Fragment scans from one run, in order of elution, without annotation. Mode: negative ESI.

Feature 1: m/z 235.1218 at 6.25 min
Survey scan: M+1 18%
[177.0912,100] [218.0954,38] [235.1221,32]

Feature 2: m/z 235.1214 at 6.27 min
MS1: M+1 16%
[177.0939,100] [235.1177,69]

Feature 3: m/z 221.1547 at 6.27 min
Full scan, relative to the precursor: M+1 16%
[221.1521,100]

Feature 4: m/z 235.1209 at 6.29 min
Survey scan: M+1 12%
[235.1224,100]

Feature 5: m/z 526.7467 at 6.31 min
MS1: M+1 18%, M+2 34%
[126.9063,65] [214.9855,25] [250.7533,24] [252.7516,38] [257.9789,24] [258.9736,100] [414.8122,28] [416.8117,29]

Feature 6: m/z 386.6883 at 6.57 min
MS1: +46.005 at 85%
[184.8201,100]

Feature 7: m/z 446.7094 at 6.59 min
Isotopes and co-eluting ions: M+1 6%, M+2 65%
[140.9391,100] [160.8445,38]

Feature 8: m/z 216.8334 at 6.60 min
[116.9280,16] [154.1375,12] [172.8437,100]

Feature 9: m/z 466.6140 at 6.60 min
[126.9053,100] [277.1786,39] [407.2551,34]

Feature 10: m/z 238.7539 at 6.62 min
[221.0654,100]

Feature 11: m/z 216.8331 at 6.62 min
[172.8434,100]

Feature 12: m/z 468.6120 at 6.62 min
[119.0503,98] [126.9047,100] [137.0228,55]

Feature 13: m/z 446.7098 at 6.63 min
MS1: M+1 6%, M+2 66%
[140.9379,85] [158.8442,100] [160.8428,81]

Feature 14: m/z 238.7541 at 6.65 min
[221.0690,100]

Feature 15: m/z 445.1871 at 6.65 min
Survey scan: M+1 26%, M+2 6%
[406.7763,100]

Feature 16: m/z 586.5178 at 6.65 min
[126.9056,100]

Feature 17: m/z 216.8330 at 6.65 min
[172.8430,100]

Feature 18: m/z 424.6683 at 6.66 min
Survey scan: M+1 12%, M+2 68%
[126.9054,100]

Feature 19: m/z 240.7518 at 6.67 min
[240.7531,100]

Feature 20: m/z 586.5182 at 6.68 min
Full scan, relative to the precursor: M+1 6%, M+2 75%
[126.9048,100]

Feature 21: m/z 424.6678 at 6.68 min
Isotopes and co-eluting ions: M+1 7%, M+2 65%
[126.9053,100] [131.0511,87]

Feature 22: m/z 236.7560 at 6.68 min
[236.7576,100]

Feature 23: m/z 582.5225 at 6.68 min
[126.9050,100]

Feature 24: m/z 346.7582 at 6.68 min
[151.1137,100] [206.8850,100]

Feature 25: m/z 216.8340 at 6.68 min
[172.8431,100]

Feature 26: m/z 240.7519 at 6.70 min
[167.0350,57] [240.7544,100]

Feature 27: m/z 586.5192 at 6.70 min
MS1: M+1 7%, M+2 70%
[126.9055,100]

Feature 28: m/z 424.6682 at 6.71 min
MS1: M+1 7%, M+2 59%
[126.9053,100]

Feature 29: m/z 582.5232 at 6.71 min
[126.9052,100]

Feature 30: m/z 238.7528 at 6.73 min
[136.9691,57] [221.0681,64] [238.7528,100]

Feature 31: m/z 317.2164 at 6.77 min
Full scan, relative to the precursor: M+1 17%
[203.1119,89] [204.1130,28] [251.2032,26] [269.2088,67] [270.2143,40] [317.2162,100]

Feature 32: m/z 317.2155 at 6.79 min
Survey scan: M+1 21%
[203.1123,69] [204.1091,16] [269.2103,68] [317.2176,100]

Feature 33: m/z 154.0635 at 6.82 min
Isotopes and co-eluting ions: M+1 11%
[139.0406,100]

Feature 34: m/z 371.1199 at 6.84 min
[158.8474,42] [160.8437,100]

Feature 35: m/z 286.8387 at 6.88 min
[120.9103,70] [258.8405,100]

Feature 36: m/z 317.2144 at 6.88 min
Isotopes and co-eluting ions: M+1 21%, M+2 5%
[145.1040,15] [155.1064,19] [171.1038,49] [172.1051,15] [203.1108,40] [269.2108,57] [270.2049,23] [317.2146,100]

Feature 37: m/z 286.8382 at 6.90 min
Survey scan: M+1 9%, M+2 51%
[120.9132,49] [227.2124,62] [258.8411,100]

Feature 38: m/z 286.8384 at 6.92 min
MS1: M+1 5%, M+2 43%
[118.9131,56] [258.8432,100]

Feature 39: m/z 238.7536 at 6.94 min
[221.0690,100]

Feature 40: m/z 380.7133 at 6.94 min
[126.9042,100] [380.7148,20]

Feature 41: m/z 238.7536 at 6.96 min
[221.0685,77] [238.7526,100]

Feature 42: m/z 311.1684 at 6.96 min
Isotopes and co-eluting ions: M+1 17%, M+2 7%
[126.9061,37] [311.1692,100]

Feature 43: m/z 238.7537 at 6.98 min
[221.0688,100] [238.7529,82]

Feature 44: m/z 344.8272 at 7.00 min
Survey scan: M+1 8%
[126.9049,100] [344.8255,23]

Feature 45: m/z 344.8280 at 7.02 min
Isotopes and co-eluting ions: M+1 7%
[126.9046,100] [344.8279,53]

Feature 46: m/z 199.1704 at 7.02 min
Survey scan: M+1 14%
[199.1705,100]

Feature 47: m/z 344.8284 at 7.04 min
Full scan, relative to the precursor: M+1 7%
[126.9047,100] [344.8284,39]

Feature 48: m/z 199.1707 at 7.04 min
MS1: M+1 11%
[199.1710,100]

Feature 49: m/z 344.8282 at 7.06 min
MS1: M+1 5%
[126.9052,100] [344.8286,27]

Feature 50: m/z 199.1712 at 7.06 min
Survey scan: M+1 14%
[116.9475,84] [199.1706,100]

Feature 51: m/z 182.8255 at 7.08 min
[182.8254,100]

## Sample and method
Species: Asparagopsis taxiformis
MS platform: Bruker timsTOF
Sample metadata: time: Fall; sampling year: 2021; material: gametophyte thalli; fractiontype: B'
Data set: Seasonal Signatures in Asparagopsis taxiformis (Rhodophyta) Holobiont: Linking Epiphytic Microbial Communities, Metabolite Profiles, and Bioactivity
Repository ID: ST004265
